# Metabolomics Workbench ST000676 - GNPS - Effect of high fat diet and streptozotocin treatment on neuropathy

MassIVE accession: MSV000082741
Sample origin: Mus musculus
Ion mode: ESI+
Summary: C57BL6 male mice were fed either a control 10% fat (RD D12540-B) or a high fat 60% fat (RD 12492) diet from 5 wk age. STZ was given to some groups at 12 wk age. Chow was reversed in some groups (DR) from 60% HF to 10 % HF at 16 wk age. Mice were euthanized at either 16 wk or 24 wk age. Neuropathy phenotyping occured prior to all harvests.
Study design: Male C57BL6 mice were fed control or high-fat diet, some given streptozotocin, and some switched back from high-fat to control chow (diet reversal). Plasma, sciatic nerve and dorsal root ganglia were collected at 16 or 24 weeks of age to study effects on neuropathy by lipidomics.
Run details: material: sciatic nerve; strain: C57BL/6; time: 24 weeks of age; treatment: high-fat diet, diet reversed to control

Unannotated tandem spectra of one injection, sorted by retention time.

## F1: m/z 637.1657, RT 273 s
164.954  3; 328.979  4; 479.085  8; 581.107  97; 620.297  9; 637.169  100

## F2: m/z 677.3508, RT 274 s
59.063  37; 155.006  6; 174.128  6; 184.074  100; 287.105  7; 338.336  15; 339.338  14; 339.362  12; 340.344  10; 398.293  6; 579.534  18; 617.216  41; 659.492  14; 659.527  11; 659.555  8; 660.498  27; 674.083  8; 675.173  5

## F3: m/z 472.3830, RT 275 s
105.004  2; 122.026  9; 147.019  4; 156.135  2; 165.027  2; 216.156  2; 297.273  7; 361.104  5; 413.265  23; 414.271  11; 417.158  48; 419.384  4; 423.369  2; 437.351  2; 437.382  2; 455.256  3; 455.377  7; 472.390  100

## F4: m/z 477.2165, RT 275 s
213.164  4; 215.142  8; 223.051  15; 243.173  4; 271.204  19; 279.114  24; 305.032  14; 335.177  49; 361.097  36; 417.158  100; 477.217  8

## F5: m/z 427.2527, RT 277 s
88.112  2; 164.983  11; 179.000  19; 180.983  2; 192.974  2; 194.997  3; 205.026  2; 247.063  10; 261.080  4; 263.057  3; 297.247  1; 329.141  4; 344.987  1; 383.192  2; 392.357  1; 409.364  2; 410.398  7; 427.252  100

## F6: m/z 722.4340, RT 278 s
102.127  24; 509.181  2; 565.250  2; 621.309  30; 722.428  100

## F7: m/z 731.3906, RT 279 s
111.091  35; 184.069  7; 184.079  3; 339.289  3; 340.293  2; 392.284  2; 393.291  2; 543.128  1; 546.438  2; 590.553  1; 645.309  5; 731.397  100

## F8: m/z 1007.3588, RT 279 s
463.046  1; 479.080  2; 895.228  23; 951.299  17; 1007.358  100

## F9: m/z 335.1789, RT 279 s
149.021  5; 159.080  5; 213.166  7; 215.144  5; 223.049  6; 223.060  5; 227.087  3; 241.160  4; 243.170  16; 249.104  4; 256.182  3; 256.970  4; 271.207  28; 277.138  4; 279.112  15; 281.127  5; 283.150  3; 335.178  100

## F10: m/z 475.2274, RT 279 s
147.018  6; 148.024  3; 335.177  4; 361.096  4; 362.099  4; 363.106  8; 363.193  3; 417.157  11; 418.163  27; 419.165  100; 475.227  82

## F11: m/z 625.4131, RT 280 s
105.067  3; 119.084  20; 225.054  1; 271.220  1; 272.213  2; 299.126  2; 337.173  2; 385.297  3; 455.122  1; 509.208  2; 512.206  2; 513.194  6; 527.393  1; 565.247  10; 569.252  5; 569.280  2; 607.373  2; 625.410  100

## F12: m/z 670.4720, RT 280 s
105.072  1; 119.083  6; 129.050  1; 239.240  1; 385.298  5; 414.254  1; 487.332  3; 505.342  7; 505.377  1; 625.300  2; 625.327  3; 625.403  13; 628.323  2; 629.289  2; 629.311  5; 629.349  2; 647.349  1; 670.472  100

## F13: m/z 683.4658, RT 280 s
510.188  9; 511.192  12; 566.251  5; 567.257  13; 621.312  4; 622.310  23; 623.318  100; 683.465  60

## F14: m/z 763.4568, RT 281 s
143.117  26; 143.153  74; 184.073  10; 185.080  3; 578.517  5; 606.543  4; 620.486  4; 621.317  7; 643.296  19; 703.302  38; 721.316  7; 746.525  3; 763.447  100

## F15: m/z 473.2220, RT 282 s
147.020  9; 147.117  3; 165.030  3; 229.004  3; 305.034  4; 361.097  10; 361.192  7; 417.159  100; 417.255  4; 473.222  53

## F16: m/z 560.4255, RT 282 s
88.113  22; 383.310  3; 525.411  9; 543.375  8; 560.422  100

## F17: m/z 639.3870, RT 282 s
223.051  5; 224.054  3; 271.205  5; 272.209  6; 279.114  6; 280.117  5; 335.177  8; 336.180  9; 453.122  8; 454.126  10; 509.185  17; 510.188  24; 565.248  11; 566.250  33; 621.310  11; 622.314  100; 623.951  4

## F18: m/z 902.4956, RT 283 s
207.997  4; 601.509  1; 602.523  1; 603.529  5; 603.556  1; 605.543  2; 621.312  1; 643.290  1; 695.494  2; 695.525  1; 717.490  11; 717.685  1; 815.484  3; 842.358  1; 902.497  100

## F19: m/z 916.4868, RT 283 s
509.184  4; 565.246  8; 621.311  100; 638.338  49; 916.493  11

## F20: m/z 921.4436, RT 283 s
301.141  16; 643.293  100; 921.445  73

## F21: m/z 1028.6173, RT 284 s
565.248  7; 621.311  100; 638.336  43; 1028.613  22

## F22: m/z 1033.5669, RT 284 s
413.267  33; 643.289  64; 1033.567  100

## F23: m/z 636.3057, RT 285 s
335.182  9; 339.298  5; 451.328  11; 453.117  6; 509.169  12; 509.198  12; 521.421  6; 565.223  6; 619.286  38; 621.301  100; 636.306  31

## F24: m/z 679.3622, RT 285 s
59.063  26; 453.124  1; 509.187  3; 565.249  3; 621.311  13; 677.199  3; 679.364  100

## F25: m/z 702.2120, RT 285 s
207.033  2; 221.085  2; 223.063  8; 267.001  6; 281.052  10; 297.083  6; 315.091  2; 341.017  17; 355.070  38; 371.102  39; 429.088  29; 445.121  29; 643.293  28; 644.296  51; 667.175  9; 685.194  3; 702.216  100

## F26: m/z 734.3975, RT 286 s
114.091  5; 184.073  16; 509.182  5; 565.246  5; 621.312  100; 734.396  77

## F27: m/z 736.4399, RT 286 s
115.089  1; 116.108  1; 116.143  33; 184.071  2; 313.273  1; 510.183  2; 547.462  2; 547.485  1; 567.259  1; 595.526  1; 621.297  1; 621.320  4; 622.296  1; 622.316  2; 622.339  1; 623.316  9; 736.444  100

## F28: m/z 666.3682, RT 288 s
453.121  3; 509.185  13; 565.248  11; 621.310  100; 666.368  82

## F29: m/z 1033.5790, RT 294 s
413.266  42; 643.293  57; 1033.573  100

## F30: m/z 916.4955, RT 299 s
279.162  6; 509.185  4; 565.251  9; 621.312  100; 638.341  52; 916.502  32

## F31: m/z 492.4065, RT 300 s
59.063  5; 102.128  100; 149.025  3; 363.167  5; 391.292  4; 475.296  4; 492.408  96

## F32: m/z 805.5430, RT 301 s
219.170  4; 334.181  6; 352.186  6; 413.267  16; 414.271  26; 415.274  15; 552.344  6; 570.358  4; 620.523  3; 620.568  2; 689.645  3; 690.640  6; 690.668  3; 732.470  5; 770.509  32; 788.522  33; 788.570  3; 805.548  100

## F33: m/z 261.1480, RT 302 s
59.061  15; 98.975  100; 99.978  56; 123.088  16; 140.003  26; 141.005  67; 141.028  23; 159.001  80; 159.032  57; 160.011  37; 160.037  40; 178.098  19; 201.063  34; 203.030  7; 220.060  29

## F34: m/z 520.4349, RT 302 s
88.114  56; 89.059  2; 102.129  8; 129.107  10; 130.161  7; 133.093  7; 174.121  4; 175.089  2; 257.179  2; 443.294  3; 502.306  6; 503.300  12; 503.321  8; 520.432  100

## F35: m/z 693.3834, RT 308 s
59.063  4; 88.112  11; 184.075  4; 301.145  14; 302.141  15; 302.157  5; 303.148  11; 413.270  43; 414.268  80; 415.271  69; 578.520  100; 676.483  6

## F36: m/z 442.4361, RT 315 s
59.063  50; 88.111  4; 88.118  2; 141.095  3; 365.323  2; 382.125  2; 384.313  17; 393.375  3; 407.255  2; 407.344  4; 407.370  4; 407.407  2; 424.377  2; 425.312  8; 425.347  3; 425.368  8; 425.400  3; 442.440  100

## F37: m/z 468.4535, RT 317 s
59.062  81; 88.109  13; 123.115  8; 133.089  6; 137.133  9; 177.113  22; 190.109  5; 283.175  100; 394.393  11; 433.392  8; 433.410  27; 436.397  15; 450.434  12; 450.450  12; 451.357  24; 451.416  31; 451.438  8; 451.458  18

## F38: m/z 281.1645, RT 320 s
121.027  4; 122.030  3; 149.022  64; 150.026  85; 151.027  100; 205.085  5; 206.086  7; 207.090  22; 281.165  25

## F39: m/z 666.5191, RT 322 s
184.072  5; 590.455  3; 608.464  88; 621.346  100; 649.344  3; 666.520  19

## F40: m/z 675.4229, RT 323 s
184.071  19; 657.511  1; 657.540  1; 657.615  1; 675.424  100

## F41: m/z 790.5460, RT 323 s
137.070  3; 184.072  2; 337.271  3; 339.294  2; 361.273  3; 601.507  3; 605.547  60; 647.503  53; 675.620  2; 732.557  2; 755.530  2; 773.519  17; 790.548  100

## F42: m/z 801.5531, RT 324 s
184.072  50; 203.140  4; 219.174  100; 503.289  4; 618.447  6; 700.495  4; 716.450  4; 723.546  10; 724.535  10; 739.496  5; 739.511  6; 742.471  6; 743.547  3; 784.518  21

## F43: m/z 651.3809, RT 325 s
88.112  1; 107.051  1; 159.079  6; 163.112  2; 175.014  1; 215.129  1; 215.144  5; 231.078  4; 253.122  9; 271.213  3; 287.132  2; 309.188  5; 539.252  6; 539.283  2; 595.316  31; 633.455  2; 634.296  1; 651.384  100

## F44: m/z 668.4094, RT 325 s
159.081  5; 215.140  5; 231.077  5; 253.120  7; 309.188  5; 539.252  8; 595.316  28; 609.474  5; 610.468  11; 623.312  4; 623.343  7; 623.369  4; 651.378  100; 668.412  26

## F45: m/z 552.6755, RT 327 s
59.064  17; 262.255  3; 413.275  1; 470.334  5; 476.219  13; 494.237  10; 517.498  5; 534.510  3; 535.438  5; 535.482  4; 535.500  3; 552.674  100

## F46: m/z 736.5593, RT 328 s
184.070  12; 595.466  46; 595.514  4; 678.503  100

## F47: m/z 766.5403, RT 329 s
337.270  5; 623.501  100; 749.515  16; 766.533  94

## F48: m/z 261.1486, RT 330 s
98.976  100; 99.977  13; 140.001  21; 141.002  13; 141.014  13; 142.076  9; 158.998  62; 159.029  37; 160.033  64; 201.063  13; 220.059  11

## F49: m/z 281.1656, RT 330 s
121.029  4; 122.033  4; 149.023  53; 150.026  79; 151.027  100; 205.083  4; 206.089  9; 207.092  16; 281.164  26

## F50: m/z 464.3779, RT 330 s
74.097  29; 141.164  4; 149.021  10; 149.095  3; 165.089  10; 252.267  5; 257.262  3; 264.269  57; 282.282  9; 289.181  6; 339.342  13; 417.316  7; 429.369  100; 446.448  5; 447.342  45; 447.374  10; 447.395  7; 464.371  50

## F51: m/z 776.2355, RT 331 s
184.072  1; 223.061  3; 267.001  3; 281.051  9; 297.080  4; 341.017  7; 355.069  22; 371.101  23; 389.113  2; 415.035  2; 429.089  12; 445.119  13; 503.106  9; 519.129  1; 519.157  2; 591.527  1; 741.194  11; 776.229  100

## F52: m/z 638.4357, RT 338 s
88.113  15; 279.112  4; 335.177  4; 509.187  20; 565.247  16; 621.308  100; 638.432  80

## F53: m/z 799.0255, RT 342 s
149.024  7; 264.270  6; 279.158  3; 327.293  9; 352.350  4; 374.278  3; 391.282  34; 600.566  6; 613.518  100; 614.525  29; 615.497  7; 618.592  14; 636.590  4; 739.484  4; 741.561  4; 780.637  24; 781.640  5

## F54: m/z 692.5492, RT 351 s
184.072  100; 257.209  6; 285.242  73; 313.272  11; 413.267  3; 414.270  4; 495.439  98; 513.449  35; 549.485  4; 563.504  6; 577.517  8; 675.508  4

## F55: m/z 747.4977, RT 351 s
184.073  98; 185.076  21; 186.074  8; 308.291  8; 309.298  14; 310.300  8; 339.288  5; 340.297  5; 562.516  6; 575.499  3; 576.506  33; 603.515  4; 604.540  8; 606.552  9; 621.480  20; 729.588  13; 730.558  22; 747.496  100

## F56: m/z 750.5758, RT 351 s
184.073  57; 443.254  23; 577.522  9; 578.522  100; 609.473  5; 609.496  13; 692.526  65; 732.555  7; 748.159  4

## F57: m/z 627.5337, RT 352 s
149.074  1; 203.180  1; 267.268  1; 269.227  1; 341.305  15; 378.377  1; 395.314  1; 420.383  2; 497.414  16; 609.465  8; 625.532  1; 627.533  100

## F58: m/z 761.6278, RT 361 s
184.072  49; 185.075  5; 576.505  16; 620.531  12; 703.575  100

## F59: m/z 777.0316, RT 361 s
184.072  9; 341.304  5; 577.516  5; 578.522  2; 591.533  58; 592.537  22; 627.535  39; 628.541  3; 635.504  2; 651.536  2; 703.575  5; 725.557  3; 733.513  6; 763.460  12; 777.032  100

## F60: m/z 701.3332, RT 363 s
184.072  25; 264.267  20; 265.270  15; 282.277  3; 503.503  8; 520.510  9; 521.509  30; 539.515  5; 575.500  3; 603.522  5; 682.562  8; 683.557  100

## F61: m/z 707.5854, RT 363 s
124.999  6; 184.072  100; 185.075  42; 578.519  8; 705.283  10

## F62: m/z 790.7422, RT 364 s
369.351  12; 404.389  6; 603.535  23; 604.538  30; 605.541  100; 649.512  6

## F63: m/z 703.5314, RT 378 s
184.073  100; 577.518  79; 685.560  3

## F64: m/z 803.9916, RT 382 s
184.072  77; 520.296  12; 575.511  10; 587.538  16; 604.535  8; 604.556  13; 618.551  58; 621.484  84; 623.500  17; 623.545  7; 745.478  100; 758.582  13; 782.580  15; 783.571  14; 784.570  13; 785.626  9; 786.564  19; 786.594  17

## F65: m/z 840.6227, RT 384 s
184.072  6; 655.565  100; 699.535  84; 782.570  59

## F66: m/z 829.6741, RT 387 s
184.072  14; 459.217  1; 460.223  1; 547.260  1; 605.550  1; 630.550  1; 631.610  1; 644.565  2; 646.491  2; 649.518  1; 649.635  1; 667.641  1; 742.476  7; 746.573  1; 770.473  2; 771.562  1; 811.685  2; 829.680  100

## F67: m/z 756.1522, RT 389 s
184.073  95; 262.256  12; 558.500  5; 558.524  22; 572.466  5; 572.492  7; 575.510  7; 576.529  45; 594.565  6; 600.514  7; 629.556  5; 630.542  7; 696.461  17; 697.487  9; 724.523  5; 738.585  100; 738.620  13; 753.587  8

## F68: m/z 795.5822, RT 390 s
579.533  100; 608.557  4; 610.563  4; 654.553  19; 777.608  4; 778.561  19; 795.575  81

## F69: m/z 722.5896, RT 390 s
184.073  92; 185.075  31; 186.077  13; 285.242  28; 286.246  26; 287.250  13; 313.274  25; 314.278  34; 315.280  18; 361.273  3; 523.475  19; 524.475  40; 525.477  100; 541.486  7; 542.489  13; 543.490  35; 581.535  3; 705.542  5

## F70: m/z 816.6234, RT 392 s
184.072  9; 631.565  100; 675.534  48; 758.570  67

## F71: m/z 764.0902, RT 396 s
184.073  75; 388.284  8; 548.530  8; 566.527  7; 566.546  8; 578.528  16; 579.531  41; 601.522  8; 606.555  7; 623.505  100; 706.522  15; 721.471  24; 728.595  36; 746.583  19; 746.611  23; 747.598  14; 758.584  13; 759.575  10

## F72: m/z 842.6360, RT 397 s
184.073  10; 657.581  57; 784.587  100

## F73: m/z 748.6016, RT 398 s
184.073  6; 266.284  6; 279.268  7; 364.261  72; 385.273  100; 438.298  3; 508.281  13; 607.508  46; 730.516  8; 746.141  3

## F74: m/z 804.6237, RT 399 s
184.072  12; 605.547  36; 619.564  14; 746.567  100
